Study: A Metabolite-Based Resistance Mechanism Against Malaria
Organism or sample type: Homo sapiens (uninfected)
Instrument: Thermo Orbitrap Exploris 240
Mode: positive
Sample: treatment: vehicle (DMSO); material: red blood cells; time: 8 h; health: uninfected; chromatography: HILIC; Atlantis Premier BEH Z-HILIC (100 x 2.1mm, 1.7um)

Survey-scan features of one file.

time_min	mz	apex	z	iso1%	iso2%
4.04	160.1277	7.1e4	-	-	-
4.05	83.0602	2.5e5	-	-	-
4.07	194.1173	1.8e5	-	-	-
4.07	281.1493	8.7e4	1	18	-
4.11	206.1207	1.4e5	-	-	-
4.14	174.1486	7.5e4	-	-	-
4.16	263.1388	1.3e5	1	17	-
4.16	259.1227	8.1e4	-	-	-
4.18	160.1284	1.3e5	-	-	-
4.18	187.1520	1.2e5	-	-	-
4.18	651.1448	9.7e4	1	44	-
4.18	246.1334	7.0e4	-	-	-
4.18	202.9734	6.5e4	-	-	-
4.19	137.0457	4.1e5	-	-	-
4.19	374.3010	3.3e5	1	18	-
4.19	83.0602	2.4e5	-	-	-
4.19	201.9755	1.1e5	-	-	-
4.19	654.1315	7.5e4	1	43	31
4.19	161.1302	7.5e4	-	-	-
4.19	146.9802	6.8e4	-	-	-
4.19	127.0725	5.8e4	-	-	-
4.19	388.3167	5.7e4	-	-	-
4.21	291.0697	1.8e5	-	-	-
4.21	375.3214	1.7e5	1	24	-
4.21	144.9820	1.6e5	-	-	-
4.21	273.1384	1.6e5	1	24	-
4.21	152.1181	8.5e4	-	-	-
4.21	313.1252	8.1e4	-	-	-
4.21	107.9667	6.0e4	-	-	-
4.22	269.0878	4.1e5	1	12	-
4.22	172.1330	2.2e5	-	-	-
4.22	307.0436	1.6e5	-	-	-
4.22	393.3387	1.0e5	1	32	-
4.22	272.2330	5.4e4	-	-	-
4.24	123.9406	7.2e4	-	-	-
4.25	101.0595	2.4e5	1	8	-
4.25	77.0726	5.9e4	-	-	-
4.27	160.1371	1.3e5	-	-	-
4.28	76.0773	1.1e5	-	-	-
4.32	160.1375	1.1e5	-	-	-
4.32	287.1540	8.9e4	-	-	-
4.33	160.1295	1.2e5	-	-	-
4.33	195.0914	5.2e4	-	-	-
4.35	90.0912	3.8e5	-	-	-
4.35	160.1351	2.6e5	-	-	-
4.36	160.1295	1.0e5	-	-	-
4.49	237.0464	7.0e4	-	-	-
4.52	83.0602	2.5e5	-	-	-
4.52	184.1078	6.6e4	-	-	-
4.53	88.0755	1.7e5	-	-	-
4.58	76.0392	3.0e5	-	-	-
4.59	195.1225	4.5e5	-	-	-
4.61	130.1589	2.7e5	-	-	-
4.62	194.1173	1.9e5	-	-	-
4.62	260.1237	1.0e5	-	-	-
4.67	118.0861	3.1e5	-	-	-
4.67	100.1119	1.1e5	-	-	-
4.67	97.0759	1.1e5	-	-	-
4.67	160.1354	6.2e4	-	-	-
4.69	60.0443	5.6e5	-	-	-
4.70	111.0915	2.6e5	-	-	-
4.72	139.1189	2.5e5	-	-	-
4.72	172.1330	2.4e5	-	-	-
4.72	188.1280	1.5e5	1	12	-
4.72	173.1095	1.5e5	-	-	-
4.72	707.4902	9.5e4	-	-	-
4.73	205.1198	1.1e5	-	-	-
4.73	284.0463	8.1e4	-	-	-
4.73	382.1791	7.9e4	-	-	-
4.73	268.0724	7.0e4	-	-	-
4.75	102.1276	1.6e5	-	-	-
4.75	706.2186	6.0e4	-	-	-
4.78	174.0384	2.8e5	-	-	-
4.78	166.0813	6.6e4	-	-	-
4.78	184.1443	6.3e4	-	-	-
4.79	200.1280	2.9e5	-	-	-
4.79	83.0602	2.2e5	-	-	-
4.79	167.0832	6.4e4	-	-	-
4.82	194.1173	1.5e5	-	-	-
4.85	166.0889	3.6e5	1	11	-
4.85	76.0756	2.3e5	-	-	-
4.85	166.0918	1.0e5	-	-	-
4.85	336.1697	8.3e4	-	-	-
4.85	620.1661	7.9e4	-	-	-
4.87	171.1490	3.1e5	-	-	-
4.87	133.0987	5.3e4	-	-	-
4.89	174.0384	5.2e5	1	7	-
4.89	281.1493	2.4e5	1	23	-
4.89	149.0595	1.5e5	-	-	-
4.89	420.3316	7.0e4	-	-	-
4.90	200.1279	4.7e5	-	-	-
4.90	302.1165	3.4e5	-	-	-
4.90	196.0940	1.6e5	-	-	-
4.90	172.1015	6.8e4	-	-	-
4.92	781.2544	4.0e5	1	48	16
4.92	170.1174	1.6e5	-	-	-
4.92	680.4791	1.1e5	-	-	-
4.92	167.0832	9.9e4	-	-	-
4.92	162.1123	7.7e4	-	-	-
4.92	210.0496	7.4e4	-	-	-
